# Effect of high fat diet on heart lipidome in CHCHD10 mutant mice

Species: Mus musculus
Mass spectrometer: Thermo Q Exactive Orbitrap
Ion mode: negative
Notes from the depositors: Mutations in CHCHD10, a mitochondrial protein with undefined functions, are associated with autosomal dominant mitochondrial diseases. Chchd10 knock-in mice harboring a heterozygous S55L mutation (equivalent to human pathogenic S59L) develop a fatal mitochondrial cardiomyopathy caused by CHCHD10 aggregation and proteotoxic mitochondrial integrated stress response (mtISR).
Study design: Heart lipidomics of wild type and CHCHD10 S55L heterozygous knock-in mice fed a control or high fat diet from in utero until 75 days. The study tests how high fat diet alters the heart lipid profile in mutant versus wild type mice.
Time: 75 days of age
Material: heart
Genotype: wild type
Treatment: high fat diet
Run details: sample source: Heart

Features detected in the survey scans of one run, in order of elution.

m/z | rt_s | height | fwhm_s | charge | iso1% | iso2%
818.6299 | 1277 | 3.3e5 | 11 | 1 | 50 | 34
998.6425 | 1277 | 1.9e5 | 12 | 1 | 51 | 14
856.6259 | 1277 | 1.3e5 | 8 | 1 | 53 | -
929.6377 | 1277 | 1.2e5 | 10 | - | - | -
1015.6318 | 1277 | 5.7e4 | 10 | 1 | 48 | -
1032.6214 | 1277 | 4.8e4 | 10 | 1 | 68 | -
981.6527 | 1279 | 4.1e5 | 11 | 1 | 51 | 18
930.6548 | 1279 | 4.1e5 | 11 | 1 | 51 | 17
903.6364 | 1279 | 1.7e5 | 11 | 1 | 53 | 45
947.6453 | 1279 | 1.5e5 | 11 | 1 | 44 | 17
1049.6406 | 1279 | 1.2e5 | 12 | 1 | 65 | 22
920.6274 | 1279 | 9.3e4 | 11 | 1 | 57 | 35
975.6356 | 1279 | 7.1e4 | 11 | 1 | 57 | -
971.6228 | 1279 | 6.9e4 | 12 | 1 | 68 | 43
997.6274 | 1279 | 5.7e4 | 12 | - | - | -
988.6127 | 1279 | 5.5e4 | 8 | 1 | 51 | 89
1117.6302 | 1279 | 4.1e4 | 11 | 1 | 75 | -
964.6333 | 1279 | 3.8e4 | 10 | - | - | -
782.6545 | 1279 | 3.6e4 | 7 | - | - | -
835.6495 | 1280 | 5.4e5 | 11 | 1 | 55 | 42
785.6499 | 1280 | 2.1e5 | 12 | 1 | 55 | 17
783.6117 | 1280 | 8.7e4 | 11 | 1 | 31 | -
1066.6288 | 1280 | 8.1e4 | 11 | 1 | 54 | -
717.6013 | 1280 | 8.1e4 | 10 | 1 | 35 | -
986.7566 | 1280 | 6.9e4 | 11 | 1 | 62 | -
1043.6248 | 1280 | 4.7e4 | 10 | 1 | 57 | -
726.6280 | 1280 | 4.6e4 | 12 | 1 | 54 | -
794.6100 | 1280 | 4.3e4 | 11 | - | - | -
610.5420 | 1280 | 4.3e4 | 14 | 1 | 52 | -
1039.6118 | 1280 | 4.3e4 | 10 | - | - | -
1462.9492 | 1280 | 3.7e4 | 26 | - | - | -
1065.6151 | 1280 | 3.7e4 | 8 | - | - | -
700.6112 | 1280 | 3.6e4 | 7 | - | - | -
830.6093 | 1281 | 4.5e5 | 10 | 1 | 55 | -
1055.7350 | 1281 | 1.0e5 | 8 | 1 | 68 | 25
949.7376 | 1281 | 5.1e4 | 18 | 1 | 57 | -
768.5926 | 1281 | 4.3e4 | 13 | - | - | -
634.8826 | 1282 | 2.5e5 | 20 | 1 | 42 | 34
874.5968 | 1282 | 2.1e5 | 11 | 1 | 57 | -
632.8874 | 1282 | 1.1e5 | 20 | - | - | -
898.5976 | 1282 | 7.8e4 | 8 | - | - | -
600.8974 | 1282 | 6.6e4 | 20 | - | - | -
893.6682 | 1282 | 6.5e4 | 7 | 1 | 66 | -
942.5848 | 1282 | 6.3e4 | 10 | 1 | 74 | -
869.6062 | 1282 | 3.9e4 | 13 | - | - | -
716.5981 | 1282 | 3.9e4 | 10 | - | - | -
633.8867 | 1283 | 1.3e5 | 17 | - | - | -
602.8927 | 1283 | 1.3e5 | 20 | 1 | 48 | 33
891.5871 | 1283 | 1.1e5 | 12 | 1 | 54 | -
769.3538 | 1283 | 5.4e4 | 7 | - | - | -
962.6899 | 1283 | 4.7e4 | 10 | 1 | 65 | -
888.6333 | 1283 | 3.9e4 | 8 | - | - | -
820.6469 | 1285 | 3.4e5 | 12 | 1 | 51 | 17
601.8965 | 1285 | 6.7e4 | 21 | - | - | -
627.5329 | 1285 | 5.4e4 | 11 | - | - | -
754.3584 | 1285 | 5.3e4 | 12 | 1 | 46 | 95
248.9608 | 1285 | 4.5e4 | 18 | - | - | -
713.6067 | 1285 | 4.3e4 | 7 | - | - | -
570.9025 | 1285 | 4.0e4 | 20 | - | - | -
780.3747 | 1286 | 8.8e4 | 8 | 1 | 46 | 105
893.6028 | 1289 | 6.2e4 | 11 | 1 | 56 | -
876.6140 | 1291 | 8.0e4 | 11 | 1 | 52 | -
497.1681 | 1291 | 4.3e4 | 99 | - | - | -
1165.7687 | 1291 | 3.7e4 | 21 | 1 | 78 | -
1018.7431 | 1292 | 1.0e5 | 9 | 1 | 61 | -
592.5663 | 1293 | 3.8e5 | 9 | 1 | 45 | 10
752.5515 | 1293 | 2.4e5 | 8 | 1 | 48 | -
1466.9740 | 1293 | 1.8e5 | 186 | 1 | 36 | -
717.4330 | 1293 | 1.8e5 | 9 | 1 | 44 | 70
753.4101 | 1293 | 1.1e5 | 8 | 1 | 41 | 94
737.4908 | 1293 | 1.0e5 | 8 | 1 | 60 | -
1191.7835 | 1293 | 9.7e4 | 12 | 1 | 51 | 22
1031.7328 | 1293 | 6.5e4 | 7 | 1 | 59 | -
904.7452 | 1293 | 5.9e4 | 8 | 1 | 87 | -
918.7609 | 1293 | 5.7e4 | 8 | 1 | 44 | -
727.4622 | 1293 | 5.6e4 | 8 | 1 | 67 | -
786.6042 | 1293 | 5.3e4 | 9 | 1 | 50 | -
932.7748 | 1293 | 4.1e4 | 11 | - | - | -
769.4643 | 1293 | 4.1e4 | 8 | - | - | -
757.4051 | 1293 | 4.0e4 | 7 | - | - | -
1100.7700 | 1293 | 3.8e4 | 6 | - | - | -
779.6511 | 1294 | 9.1e4 | 9 | 1 | 51 | -
644.5971 | 1294 | 7.7e4 | 7 | 1 | 43 | -
687.5902 | 1294 | 6.7e4 | 19 | - | - | -
905.6619 | 1294 | 6.5e4 | 11 | 1 | 61 | -
836.6171 | 1294 | 6.1e4 | 7 | 1 | 75 | -
1487.9590 | 1294 | 4.1e4 | 18 | 1 | 73 | 66
805.4789 | 1294 | 4.0e4 | 6 | - | - | -
791.6384 | 1294 | 3.8e4 | 13 | - | - | -
841.5706 | 1295 | 1.3e5 | 9 | 1 | 52 | -
956.6593 | 1295 | 6.2e4 | 9 | 1 | 41 | -
670.6006 | 1295 | 6.2e4 | 12 | 1 | 52 | -
1044.7653 | 1295 | 3.9e4 | 11 | - | - | -
888.6713 | 1297 | 3.7e5 | 13 | 1 | 61 | 18
824.5808 | 1297 | 1.6e5 | 11 | 1 | 54 | -
798.5645 | 1297 | 1.2e5 | 8 | 1 | 41 | -
815.5541 | 1297 | 1.0e5 | 7 | 1 | 50 | -
879.6458 | 1297 | 5.7e4 | 11 | 1 | 46 | -
830.6742 | 1297 | 5.1e4 | 7 | - | - | -
892.5643 | 1297 | 5.1e4 | 7 | - | - | -
1026.7540 | 1297 | 4.7e4 | 14 | 1 | 66 | -
885.7078 | 1298 | 2.4e5 | 12 | 1 | 60 | 21
618.5813 | 1298 | 1.6e5 | 9 | 1 | 37 | -
938.6867 | 1298 | 1.4e5 | 9 | 1 | 62 | 28
743.4483 | 1298 | 9.0e4 | 6 | 1 | 33 | 56
819.5884 | 1298 | 5.8e4 | 12 | 1 | 18 | -
720.3718 | 1298 | 5.0e4 | 7 | - | - | -
902.6984 | 1298 | 4.8e4 | 13 | - | - | -
622.5787 | 1298 | 4.8e4 | 11 | - | - | -
623.5769 | 1298 | 4.2e4 | 7 | - | - | -
1491.9909 | 1298 | 4.0e4 | 15 | 1 | 75 | -
1217.7991 | 1298 | 4.0e4 | 20 | 1 | 72 | -
864.6656 | 1299 | 8.6e4 | 12 | 1 | 39 | -
848.6948 | 1299 | 7.4e4 | 11 | - | - | -
763.5077 | 1299 | 5.5e4 | 11 | - | - | -
805.6697 | 1299 | 4.1e4 | 12 | 1 | 67 | -
874.7008 | 1300 | 2.6e5 | 9 | 1 | 55 | -
872.6397 | 1300 | 2.6e5 | 12 | 1 | 49 | 27
778.6157 | 1300 | 5.7e4 | 27 | - | - | -
818.6263 | 1300 | 5.3e4 | 9 | 1 | 52 | -
1092.7090 | 1300 | 4.3e4 | 7 | - | - | -
842.6741 | 1301 | 3.4e5 | 8 | 1 | 53 | 15
1033.7485 | 1301 | 1.8e5 | 14 | 1 | 64 | 24
891.6861 | 1301 | 9.4e4 | 11 | 1 | 61 | -
860.6273 | 1301 | 5.5e4 | 11 | - | - | -
1075.7193 | 1301 | 4.9e4 | 11 | 1 | 52 | -
734.5847 | 1301 | 4.8e4 | 9 | - | - | -
1125.8625 | 1301 | 4.6e4 | 11 | 1 | 81 | -
686.5784 | 1301 | 4.3e4 | 12 | - | - | -
1021.6142 | 1301 | 3.9e4 | 11 | 1 | 80 | -
1079.6284 | 1301 | 3.6e4 | 11 | - | - | -
979.6519 | 1301 | 3.6e4 | 9 | - | - | -
799.6655 | 1302 | 4.1e5 | 9 | 1 | 60 | 21
749.5889 | 1302 | 4.0e5 | 8 | 1 | 62 | 19
917.6511 | 1302 | 3.0e5 | 12 | 1 | 61 | 43
1012.6574 | 1302 | 2.9e5 | 12 | 1 | 48 | 21
961.6600 | 1302 | 2.8e5 | 14 | 1 | 53 | -
1063.6558 | 1302 | 1.5e5 | 12 | 1 | 60 | 15
911.6618 | 1302 | 1.2e5 | 11 | 1 | 47 | -
989.6509 | 1302 | 1.1e5 | 9 | 1 | 58 | -
1004.6191 | 1302 | 1.1e5 | 11 | 1 | 55 | -
1029.6475 | 1302 | 9.5e4 | 13 | - | - | -
214.9258 | 1302 | 6.6e4 | 9 | - | - | -
1057.6367 | 1302 | 6.4e4 | 9 | - | - | -
973.6737 | 1302 | 5.9e4 | 10 | 1 | 65 | -
1131.6457 | 1302 | 4.0e4 | 8 | - | - | -
1148.6355 | 1302 | 3.9e4 | 13 | 1 | 64 | -
1053.6277 | 1302 | 3.8e4 | 14 | - | - | -
1074.6269 | 1302 | 3.8e4 | 7 | - | - | -
903.7196 | 1302 | 3.7e4 | 10 | - | - | -
934.6408 | 1304 | 2.1e5 | 11 | 1 | 45 | 42
943.6529 | 1304 | 1.8e5 | 9 | - | - | -
1000.7717 | 1304 | 1.3e5 | 9 | 1 | 60 | -
1080.6433 | 1304 | 1.2e5 | 13 | 1 | 52 | -
985.6376 | 1304 | 1.1e5 | 12 | 1 | 60 | 45
1011.6405 | 1304 | 8.4e4 | 12 | - | - | -
1068.7575 | 1304 | 6.5e4 | 11 | 1 | 52 | -
826.5957 | 1304 | 6.1e4 | 13 | 1 | 39 | -
1076.7738 | 1304 | 5.3e4 | 9 | 1 | 74 | -
834.6417 | 1304 | 5.2e4 | 11 | - | - | -
1070.6143 | 1304 | 4.8e4 | 13 | - | - | -
1028.6304 | 1304 | 4.0e4 | 11 | - | - | -
1007.6236 | 1304 | 3.8e4 | 8 | - | - | -
782.6081 | 1305 | 2.9e5 | 20 | 1 | 48 | -
1072.6055 | 1305 | 4.9e4 | 9 | 1 | 61 | -
914.6893 | 1306 | 2.0e5 | 12 | 1 | 62 | 24
1046.6340 | 1306 | 1.0e5 | 13 | 1 | 59 | 27
1002.6291 | 1306 | 8.5e4 | 14 | 1 | 50 | -
859.6246 | 1306 | 7.5e4 | 6 | - | - | -
1463.9609 | 1306 | 7.4e4 | 19 | - | - | -
1030.6525 | 1306 | 5.1e4 | 13 | - | - | -
1097.6341 | 1306 | 5.0e4 | 12 | 1 | 54 | -
907.6227 | 1306 | 4.4e4 | 14 | - | - | -
1058.6439 | 1306 | 3.9e4 | 12 | - | - | -
740.6437 | 1306 | 3.8e4 | 8 | 1 | 47 | -
757.6321 | 1306 | 3.7e4 | 11 | - | - | -
1052.7712 | 1307 | 1.0e5 | 12 | 1 | 76 | -
807.4259 | 1307 | 5.7e4 | 6 | - | - | -
960.6440 | 1307 | 5.0e4 | 14 | - | - | -
1019.6182 | 1307 | 4.6e4 | 14 | 1 | 58 | -
872.6854 | 1308 | 2.0e5 | 8 | 1 | 55 | -
727.6224 | 1310 | 3.7e5 | 10 | 1 | 47 | 12
710.6325 | 1310 | 3.5e5 | 10 | 1 | 44 | 11
1057.7501 | 1310 | 1.7e5 | 10 | 1 | 68 | 36
700.6030 | 1310 | 1.2e5 | 10 | - | - | -
826.6360 | 1310 | 8.9e4 | 8 | 1 | 62 | -
784.6244 | 1311 | 1.1e5 | 18 | 1 | 42 | -
1339.8720 | 1311 | 4.2e4 | 9 | 1 | 82 | -
657.5812 | 1312 | 1.5e5 | 9 | 1 | 42 | -
765.6269 | 1312 | 1.4e5 | 11 | 1 | 53 | 15
299.9194 | 1312 | 3.6e4 | 90 | - | - | -
800.6199 | 1313 | 2.5e5 | 10 | 1 | 50 | 15
640.5902 | 1313 | 1.7e5 | 10 | 1 | 49 | -
701.6065 | 1314 | 4.2e5 | 11 | 1 | 43 | 11
684.6165 | 1314 | 3.8e5 | 12 | 1 | 48 | 12
850.6348 | 1314 | 1.9e5 | 9 | 1 | 48 | 12
674.5876 | 1314 | 1.2e5 | 12 | 1 | 47 | 36
791.6425 | 1314 | 1.2e5 | 13 | 1 | 57 | -
771.6443 | 1314 | 9.3e4 | 22 | 1 | 54 | -
1083.7653 | 1314 | 5.3e4 | 12 | 1 | 97 | -
985.7486 | 1314 | 5.0e4 | 8 | - | - | -
720.5775 | 1316 | 9.7e4 | 10 | 1 | 46 | -
704.6222 | 1316 | 8.2e4 | 10 | 1 | 50 | -
721.6122 | 1316 | 5.5e4 | 10 | 1 | 59 | -
731.4491 | 1316 | 4.5e4 | 7 | 1 | 35 | 52
766.5689 | 1317 | 3.9e4 | 7 | - | - | -
606.5826 | 1318 | 5.6e4 | 10 | 1 | 42 | -
668.5771 | 1319 | 5.1e5 | 11 | - | - | -
873.6791 | 1319 | 2.7e5 | 7 | 1 | 56 | 17
746.5940 | 1319 | 8.9e4 | 8 | 1 | 50 | -
879.7007 | 1319 | 5.5e4 | 8 | - | - | -
632.5984 | 1319 | 3.8e4 | 10 | - | - | -
846.6600 | 1320 | 1.5e5 | 10 | 1 | 64 | -
924.6771 | 1320 | 9.2e4 | 8 | 1 | 76 | -
941.7001 | 1320 | 7.5e4 | 12 | 1 | 45 | -
863.7142 | 1320 | 5.5e4 | 8 | - | - | -
873.7100 | 1322 | 4.2e5 | 12 | 1 | 53 | 16
627.5616 | 1322 | 3.7e5 | 10 | 1 | 45 | 34
705.5781 | 1322 | 9.9e4 | 7 | 1 | 41 | -
751.5695 | 1322 | 5.0e4 | 6 | 1 | 55 | -
863.6759 | 1322 | 3.9e4 | 14 | 1 | 53 | 55
1060.7709 | 1323 | 3.7e4 | 17 | - | - | -
641.5937 | 1324 | 7.0e4 | 8 | - | - | -
1591.9679 | 1324 | 6.6e4 | 8 | 1 | 93 | -
1149.7977 | 1324 | 5.2e4 | 14 | 1 | 86 | 39
754.6581 | 1325 | 7.2e4 | 11 | 1 | 47 | -
744.6291 | 1325 | 3.8e4 | 10 | - | - | -
1365.8912 | 1325 | 3.6e4 | 13 | 1 | 88 | -
1094.7275 | 1327 | 1.6e5 | 10 | 1 | 60 | 26
1077.7369 | 1327 | 1.4e5 | 10 | 1 | 68 | 26
983.7348 | 1327 | 1.3e5 | 8 | 1 | 62 | -
492.1099 | 1327 | 1.2e5 | 29 | - | - | -
494.1065 | 1327 | 1.1e5 | 34 | 1 | 29 | 45
396.1466 | 1327 | 9.0e4 | 37 | 1 | 18 | -
1391.9017 | 1327 | 7.4e4 | 16 | 1 | 80 | -
1123.7815 | 1327 | 7.0e4 | 11 | 1 | 83 | 34
298.1566 | 1327 | 4.8e4 | 54 | - | - | -
1068.7131 | 1327 | 4.0e4 | 8 | 1 | 66 | -
1145.7241 | 1327 | 3.8e4 | 7 | 1 | 77 | -
634.8823 | 1328 | 2.5e5 | 24 | 1 | 49 | -
1028.7711 | 1328 | 1.3e5 | 11 | 1 | 82 | -
633.8863 | 1328 | 1.2e5 | 23 | - | - | -
797.3847 | 1328 | 8.7e4 | 6 | 1 | 45 | -
407.1878 | 1328 | 4.9e4 | 87 | - | - | -
257.8195 | 1328 | 4.2e4 | 32 | - | - | -
810.4040 | 1328 | 4.1e4 | 6 | - | - | -
808.4051 | 1328 | 3.7e4 | 5 | - | - | -
602.8924 | 1329 | 1.5e5 | 23 | 1 | 45 | 29
312.1725 | 1329 | 1.3e5 | 99 | - | - | -
632.8874 | 1329 | 1.2e5 | 15 | - | - | -
655.5626 | 1329 | 1.2e5 | 12 | - | - | -
782.3898 | 1329 | 9.4e4 | 7 | 1 | 45 | 86
271.0551 | 1329 | 7.6e4 | 90 | - | - | -
600.8974 | 1329 | 6.4e4 | 15 | - | - | -
570.9020 | 1329 | 5.5e4 | 20 | - | - | -
741.6385 | 1329 | 4.0e4 | 8 | - | - | -
771.4805 | 1330 | 1.1e5 | 11 | 1 | 67 | 83
1054.7868 | 1330 | 9.4e4 | 10 | 1 | 71 | 39
410.1624 | 1330 | 9.3e4 | 36 | 1 | 26 | -
807.4582 | 1330 | 8.3e4 | 7 | 1 | 49 | 88
424.1783 | 1330 | 6.2e4 | 37 | - | - | -
1103.7521 | 1330 | 5.3e4 | 9 | 1 | 62 | -
814.6332 | 1330 | 4.2e4 | 9 | 1 | 55 | -
636.8798 | 1331 | 8.5e4 | 23 | - | - | -
379.1566 | 1331 | 7.8e4 | 82 | - | - | -
833.7007 | 1331 | 5.1e4 | 7 | 1 | 59 | -
382.1311 | 1331 | 3.9e4 | 29 | - | - | -
784.6237 | 1333 | 2.2e5 | 9 | 1 | 51 | -
715.6213 | 1333 | 1.9e5 | 12 | 1 | 48 | 12
646.6128 | 1333 | 1.4e5 | 12 | 1 | 51 | -
806.5988 | 1333 | 8.7e4 | 14 | 1 | 66 | -
254.0649 | 1333 | 6.4e4 | 100 | - | - | -
972.8075 | 1333 | 5.2e4 | 17 | 1 | 62 | -
1120.7428 | 1333 | 5.2e4 | 9 | 1 | 72 | -
958.7915 | 1333 | 5.1e4 | 17 | 1 | 71 | -
654.6056 | 1333 | 4.5e4 | 5 | - | - | -
834.6405 | 1333 | 4.3e4 | 6 | - | - | -
846.6816 | 1333 | 4.0e4 | 8 | - | - | -
890.6870 | 1334 | 2.6e5 | 9 | 1 | 63 | 20
698.6313 | 1334 | 2.3e5 | 8 | 1 | 45 | 17
745.4637 | 1334 | 1.6e5 | 7 | 1 | 47 | 69
745.6324 | 1334 | 9.4e4 | 14 | 1 | 38 | -
781.4416 | 1334 | 9.1e4 | 7 | 1 | 62 | 87
688.6034 | 1334 | 8.2e4 | 8 | 1 | 67 | -
907.6768 | 1334 | 5.1e4 | 7 | 1 | 66 | -
1389.8829 | 1334 | 4.8e4 | 11 | 1 | 97 | -
718.6377 | 1334 | 4.3e4 | 8 | - | - | -
631.8912 | 1334 | 3.8e4 | 15 | - | - | -
620.5971 | 1335 | 3.7e5 | 9 | 1 | 45 | 11
1367.9029 | 1335 | 3.2e5 | 8 | 1 | 91 | 46
916.7024 | 1335 | 2.1e5 | 9 | 1 | 59 | 18
758.6079 | 1335 | 1.7e5 | 8 | 1 | 46 | 105
932.7762 | 1335 | 1.2e5 | 9 | 1 | 81 | -
1515.9296 | 1335 | 1.2e5 | 9 | 1 | 97 | -
807.6838 | 1335 | 1.1e5 | 8 | 1 | 42 | -
765.5225 | 1335 | 1.1e5 | 8 | - | - | -
1417.9166 | 1335 | 1.1e5 | 11 | 1 | 77 | -
377.2733 | 1335 | 7.4e4 | 81 | - | - | -
728.6432 | 1335 | 7.2e4 | 9 | - | - | -
601.8964 | 1335 | 6.7e4 | 21 | - | - | -
393.1724 | 1335 | 6.7e4 | 86 | - | - | -
857.6759 | 1335 | 5.7e4 | 14 | - | - | -
771.9811 | 1335 | 5.5e4 | 6 | 2 | 133 | -
1463.9621 | 1335 | 4.7e4 | 12 | - | - | -
859.5281 | 1335 | 4.7e4 | 12 | - | - | -
958.6808 | 1335 | 4.4e4 | 24 | - | - | -
761.5283 | 1335 | 3.8e4 | 5 | - | - | -
734.5925 | 1336 | 4.1e5 | 8 | 1 | 41 | 12
780.5827 | 1336 | 1.5e5 | 9 | 1 | 54 | -
946.7915 | 1336 | 1.3e5 | 8 | 1 | 63 | 23
624.5940 | 1336 | 9.0e4 | 7 | 1 | 42 | -
885.5507 | 1336 | 8.3e4 | 7 | 1 | 57 | -
960.8060 | 1336 | 7.3e4 | 9 | 1 | 67 | -
793.5585 | 1336 | 6.2e4 | 9 | - | - | -
747.5181 | 1336 | 5.6e4 | 21 | - | - | -
772.5296 | 1336 | 5.1e4 | 20 | - | - | -
248.9220 | 1336 | 5.0e4 | 48 | - | - | -
748.4033 | 1336 | 5.0e4 | 7 | - | - | -
826.5622 | 1336 | 4.9e4 | 23 | 1 | 51 | -
788.5225 | 1336 | 4.5e4 | 9 | - | - | -
918.7600 | 1336 | 4.3e4 | 11 | 1 | 59 | -
1004.7704 | 1337 | 1.2e5 | 7 | 1 | 58 | 27
271.2280 | 1337 | 4.6e4 | 39 | - | - | -
666.5301 | 1337 | 4.1e4 | 8 | - | - | -
1582.9252 | 1337 | 4.0e4 | 6 | - | - | -
887.7239 | 1338 | 2.6e5 | 11 | 1 | 52 | 16
786.6358 | 1338 | 9.1e4 | 14 | 1 | 58 | -
1030.7849 | 1338 | 8.2e4 | 13 | 1 | 64 | 32
650.6104 | 1338 | 7.0e4 | 10 | 1 | 44 | -
904.7128 | 1338 | 5.0e4 | 8 | - | - | -
1415.9001 | 1340 | 7.0e4 | 10 | 1 | 89 | -
1023.7651 | 1340 | 4.2e4 | 6 | - | - | -
1393.9180 | 1341 | 4.1e5 | 11 | 1 | 92 | -
1441.9151 | 1341 | 6.8e4 | 6 | 1 | 91 | -
1593.9790 | 1341 | 4.1e4 | 8 | 1 | 103 | 63
1569.9779 | 1342 | 1.5e5 | 8 | 1 | 86 | -
1541.9484 | 1342 | 1.4e5 | 6 | 1 | 92 | -
1419.9340 | 1343 | 4.6e5 | 12 | 1 | 83 | -
1443.9337 | 1343 | 2.4e5 | 8 | 1 | 95 | -
1530.9265 | 1343 | 1.4e5 | 5 | 1 | 74 | -
1491.9292 | 1343 | 1.3e5 | 7 | 1 | 92 | -
265.1481 | 1343 | 1.2e5 | 37 | - | - | -
1552.9084 | 1343 | 1.0e5 | 6 | 1 | 85 | 53
1483.9017 | 1343 | 6.0e4 | 5 | 1 | 76 | 41
755.6536 | 1343 | 4.2e4 | 6 | - | - | -
327.1805 | 1343 | 3.9e4 | 50 | - | - | -
835.4559 | 1343 | 3.6e4 | 5 | - | - | -
1012.7698 | 1344 | 2.3e5 | 14 | 1 | 50 | -
828.6495 | 1344 | 1.5e5 | 9 | 1 | 56 | -
738.6627 | 1344 | 5.8e4 | 11 | 1 | 61 | -
789.7711 | 1344 | 5.8e4 | 15 | - | - | -
313.1650 | 1344 | 4.3e4 | 73 | - | - | -
695.6387 | 1346 | 2.0e5 | 9 | - | - | -
1580.9355 | 1346 | 1.6e5 | 8 | 1 | 85 | 44
726.5606 | 1346 | 1.4e5 | 9 | 1 | 49 | -
1594.8814 | 1346 | 4.3e4 | 8 | 1 | 130 | -
985.7475 | 1347 | 1.9e5 | 9 | 1 | 59 | 23
1585.9351 | 1347 | 1.1e5 | 9 | 1 | 112 | 42
793.6570 | 1347 | 9.1e4 | 9 | 1 | 60 | -
638.5945 | 1347 | 5.3e4 | 12 | - | - | -
790.7742 | 1347 | 5.1e4 | 13 | - | - | -
706.6354 | 1348 | 3.0e5 | 12 | 1 | 45 | 11
747.4792 | 1348 | 2.8e5 | 12 | 2 | 110 | -
1533.9214 | 1348 | 1.3e5 | 11 | 1 | 100 | -
374.2453 | 1348 | 1.2e5 | 8 | - | - | -
1496.2193 | 1348 | 1.1e5 | 8 | - | - | -
373.9946 | 1348 | 9.6e4 | 9 | 2 | 46 | -
610.5610 | 1348 | 5.7e4 | 22 | - | - | -
1579.9106 | 1348 | 5.6e4 | 8 | - | - | -
712.6469 | 1349 | 5.1e5 | 9 | 1 | 49 | 11
379.2690 | 1349 | 3.3e5 | 310 | - | - | -
669.6236 | 1349 | 3.1e5 | 8 | 1 | 21 | -
685.6103 | 1349 | 1.2e5 | 7 | - | - | -
729.6366 | 1349 | 1.2e5 | 9 | 1 | 46 | -
1028.7703 | 1349 | 9.3e4 | 9 | 1 | 64 | -
451.2920 | 1349 | 4.7e4 | 18 | - | - | -
242.1764 | 1349 | 4.6e4 | 107 | - | - | -
1433.9516 | 1350 | 2.6e5 | 12 | 1 | 78 | 38
1152.8154 | 1350 | 8.4e4 | 6 | - | - | -
696.9916 | 1350 | 5.8e4 | 18 | - | - | -
1014.7814 | 1350 | 5.0e4 | 13 | - | - | -
582.5299 | 1350 | 4.4e4 | 13 | - | - | -
702.6176 | 1350 | 4.3e4 | 4 | - | - | -
1596.8929 | 1350 | 4.1e4 | 7 | - | - | -
505.3324 | 1350 | 4.1e4 | 19 | - | - | -
1493.9444 | 1351 | 4.1e5 | 6 | 1 | 110 | -
1011.7640 | 1351 | 3.1e5 | 12 | - | - | -
670.5913 | 1351 | 3.1e5 | 6 | 1 | 45 | 29
1037.7794 | 1351 | 2.0e5 | 11 | 1 | 70 | 28
763.6034 | 1351 | 1.5e5 | 8 | 1 | 48 | -
634.6116 | 1351 | 1.3e5 | 7 | - | - | -
1369.9180 | 1351 | 1.3e5 | 7 | 1 | 66 | -
1151.8136 | 1351 | 6.8e4 | 8 | - | - | -
748.6072 | 1351 | 6.2e4 | 5 | 1 | 53 | -
988.7727 | 1351 | 4.7e4 | 5 | - | - | -
207.1387 | 1351 | 3.8e4 | 13 | - | - | -
1056.8007 | 1353 | 8.8e4 | 6 | 1 | 56 | -
1399.9384 | 1353 | 7.3e4 | 7 | - | - | -
461.2943 | 1353 | 4.0e4 | 17 | - | - | -
859.8491 | 1353 | 3.7e4 | 5 | - | - | -
